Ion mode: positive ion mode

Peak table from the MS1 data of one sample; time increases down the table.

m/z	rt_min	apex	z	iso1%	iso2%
691.409	15.73	5.1e1	-	-	-
243.884	15.73	5.1e1	-	-	-
190.959	15.73	3.8e1	-	-	-
975.557	15.74	3.8e1	-	-	-
637.621	15.74	2.7e1	-	-	-
487.220	15.75	6.3e1	-	-	-
804.549	15.75	3.9e1	-	-	-
432.260	15.75	3.8e1	-	-	-
579.264	15.75	2.8e1	-	-	-
636.259	15.75	2.8e1	-	-	-
171.150	15.75	2.4e1	-	-	-
600.411	15.75	5.4e1	-	-	-
961.588	15.75	2.6e1	-	-	-
716.185	15.75	2.6e1	-	-	-
182.188	15.75	2.3e1	-	-	-
811.503	15.76	3.6e1	-	-	-
578.263	15.77	5.7e1	-	-	-
395.219	15.77	4.2e1	-	-	-
146.980	15.77	3.6e1	-	-	-
675.429	15.77	3.2e1	-	-	-
785.478	15.78	8.8e1	-	-	-
780.523	15.78	5.6e1	-	-	-
715.198	15.78	4.5e1	-	-	-
963.584	15.78	3.2e1	-	-	-
487.217	15.79	6.4e1	-	-	-
229.137	15.79	5.7e1	-	-	-
249.180	15.79	4.7e1	-	-	-
781.508	15.79	4.2e1	-	-	-
787.490	15.79	3.1e1	-	-	-
338.272	15.80	5.8e1	-	-	-
773.510	15.80	4.1e1	-	-	-
489.346	15.80	2.3e1	-	-	-
761.445	15.80	2.5e1	-	-	-
927.242	15.80	2.4e1	-	-	-
755.478	15.81	4.3e1	-	-	-
774.512	15.81	3.3e1	-	-	-
570.495	15.82	5.3e1	-	-	-
758.573	15.82	4.4e1	-	-	-
170.094	15.82	3.2e1	-	-	-
964.602	15.82	2.9e1	-	-	-
830.523	15.83	2.4e1	-	-	-
391.282	15.84	5.1e1	-	-	-
829.498	15.84	4.1e1	-	-	-
723.439	15.84	3.1e1	-	-	-
602.423	15.84	3.1e1	-	-	-
612.458	15.84	2.5e1	-	-	-
262.253	15.84	2.4e1	-	-	-
927.226	15.84	2.4e1	-	-	-
718.558	15.85	5.1e1	-	-	-
963.597	15.85	4.5e1	-	-	-
634.412	15.85	3.7e1	-	-	-
315.185	15.85	3.2e1	-	-	-
445.310	15.85	2.8e1	-	-	-
958.651	15.85	2.6e1	-	-	-
615.404	15.86	7.0e1	-	-	-
740.532	15.86	5.4e1	-	-	-
383.247	15.86	5.4e1	-	-	-
583.417	15.86	5.1e1	-	-	-
763.476	15.86	4.6e1	-	-	-
786.472	15.86	3.8e1	-	-	-
602.435	15.86	2.8e1	-	-	-
484.376	15.86	2.6e1	-	-	-
754.527	15.86	7.1e1	-	-	-
601.423	15.86	5.7e1	-	-	-
618.412	15.86	4.2e1	-	-	-
784.573	15.86	4.0e1	-	-	-
363.250	15.86	3.4e1	-	-	-
316.195	15.86	3.0e1	-	-	-
764.492	15.86	2.4e1	-	-	-
317.207	15.87	6.0e1	-	-	-
813.500	15.87	5.2e1	1	57	-
721.427	15.87	2.8e1	-	-	-
412.342	15.88	2.3e1	-	-	-
739.549	15.89	8.6e1	-	-	-
449.259	15.89	4.6e1	-	-	-
612.470	15.89	2.5e1	-	-	-
737.448	15.89	2.3e1	-	-	-
747.493	15.90	8.2e1	-	-	-
639.272	15.90	5.6e1	-	-	-
742.541	15.90	5.4e1	-	-	-
102.074	15.90	4.7e1	-	-	-
813.513	15.90	3.9e1	1	74	-
955.577	15.90	3.0e1	-	-	-
563.461	15.90	2.8e1	-	-	-
555.515	15.91	7.0e1	-	-	-
615.478	15.91	2.8e1	-	-	-
740.542	15.91	4.3e1	-	-	-
550.629	15.91	3.1e1	-	-	-
723.452	15.91	2.5e1	-	-	-
676.443	15.91	2.4e1	-	-	-
611.459	15.92	5.0e1	-	-	-
780.533	15.92	4.3e1	-	-	-
866.482	15.92	3.5e1	-	-	-
637.265	15.93	9.0e1	1	39	-
182.188	15.93	2.4e1	-	-	-
229.142	15.94	5.3e1	-	-	-
487.236	15.94	4.8e1	-	-	-
660.284	15.94	3.1e1	-	-	-
177.054	15.95	5.4e1	-	-	-
956.594	15.95	2.4e1	-	-	-
381.236	15.96	6.1e1	-	-	-
399.245	15.96	5.6e1	-	-	-
783.571	15.96	5.2e1	-	-	-
631.392	15.96	4.8e1	-	-	-
341.207	15.96	4.2e1	-	-	-
723.435	15.96	3.3e1	-	-	-
653.261	15.96	3.0e1	-	-	-
781.525	15.96	2.4e1	-	-	-
601.421	15.97	8.3e1	-	-	-
616.414	15.97	8.0e1	-	-	-
451.281	15.97	7.8e1	1	46	-
352.316	15.97	6.4e1	-	-	-
631.400	15.97	5.6e1	-	-	-
315.191	15.97	5.2e1	-	-	-
343.225	15.97	4.1e1	-	-	-
143.960	15.97	3.4e1	-	-	-
648.408	15.97	2.8e1	-	-	-
958.628	15.97	2.4e1	-	-	-
251.162	15.97	2.3e1	-	-	-
615.409	15.97	1.0e2	-	-	-
435.285	15.97	8.3e1	1	46	-
649.402	15.97	8.1e1	-	-	-
650.427	15.97	7.4e1	-	-	-
911.536	15.97	6.1e1	-	-	-
467.273	15.97	4.5e1	-	-	-
291.191	15.97	3.6e1	-	-	-
371.304	15.97	2.7e1	-	-	-
267.154	15.97	2.6e1	-	-	-
333.204	15.97	2.3e1	-	-	-
661.417	15.98	8.6e1	-	-	-
665.402	15.98	8.6e1	-	-	-
437.319	15.98	3.2e1	-	-	-
289.175	15.98	2.8e1	-	-	-
481.341	15.98	2.4e1	-	-	-
335.259	15.99	7.3e1	-	-	-
313.270	15.99	6.4e1	-	-	-
650.417	15.99	5.9e1	-	-	-
681.373	15.99	4.7e1	-	-	-
666.395	15.99	3.9e1	-	-	-
705.439	15.99	2.9e1	-	-	-
682.362	15.99	2.7e1	-	-	-
293.281	16.00	5.6e1	-	-	-
866.521	16.00	4.9e1	-	-	-
221.149	16.00	2.9e1	-	-	-
105.955	16.00	2.4e1	-	-	-
945.549	16.00	2.4e1	-	-	-
831.468	16.01	5.7e1	-	-	-
865.479	16.01	5.1e1	-	-	-
574.483	16.01	4.1e1	-	-	-
200.164	16.01	4.1e1	-	-	-
860.513	16.01	3.5e1	1	48	-
956.580	16.01	3.4e1	-	-	-
547.436	16.01	3.2e1	-	-	-
170.097	16.01	2.9e1	-	-	-
907.581	16.01	2.9e1	-	-	-
467.365	16.01	2.9e1	-	-	-
872.501	16.01	2.9e1	-	-	-
928.515	16.01	2.4e1	-	-	-
940.588	16.02	4.9e1	-	-	-
730.503	16.02	4.0e1	-	-	-
912.533	16.02	3.5e1	-	-	-
574.493	16.02	3.5e1	-	-	-
335.255	16.02	6.2e1	-	-	-
531.395	16.02	4.1e1	-	-	-
547.427	16.02	3.3e1	-	-	-
573.480	16.03	8.6e1	-	-	-
757.542	16.03	5.5e1	-	-	-
871.503	16.03	5.4e1	-	-	-
200.159	16.03	4.1e1	-	-	-
486.257	16.03	3.5e1	2	43	-
102.075	16.04	5.7e1	-	-	-
507.400	16.04	4.3e1	-	-	-
620.267	16.04	3.2e1	-	-	-
609.436	16.04	2.7e1	-	-	-
171.147	16.04	2.6e1	-	-	-
911.525	16.05	8.3e1	-	-	-
149.022	16.05	6.2e1	-	-	-
391.278	16.05	5.3e1	-	-	-
811.495	16.05	3.6e1	-	-	-
650.431	16.06	4.5e1	-	-	-
431.255	16.06	3.9e1	-	-	-
674.432	16.06	2.7e1	-	-	-
271.273	16.06	2.5e1	-	-	-
615.432	16.07	7.3e1	-	-	-
316.197	16.07	2.7e1	-	-	-
317.204	16.08	5.1e1	-	-	-
102.091	16.08	2.7e1	-	-	-
606.288	16.08	2.7e1	-	-	-
383.360	16.08	8.1e1	-	-	-
618.420	16.08	4.2e1	-	-	-
620.254	16.09	3.2e1	-	-	-
690.475	16.09	2.9e1	-	-	-
407.262	16.10	2.5e1	-	-	-
634.411	16.10	2.5e1	-	-	-
711.366	16.13	4.5e1	-	-	-
391.280	16.13	5.3e1	-	-	-
316.200	16.14	5.2e1	-	-	-
451.279	16.14	3.8e1	-	-	-
487.224	16.14	2.5e1	-	-	-
381.239	16.16	4.9e1	-	-	-
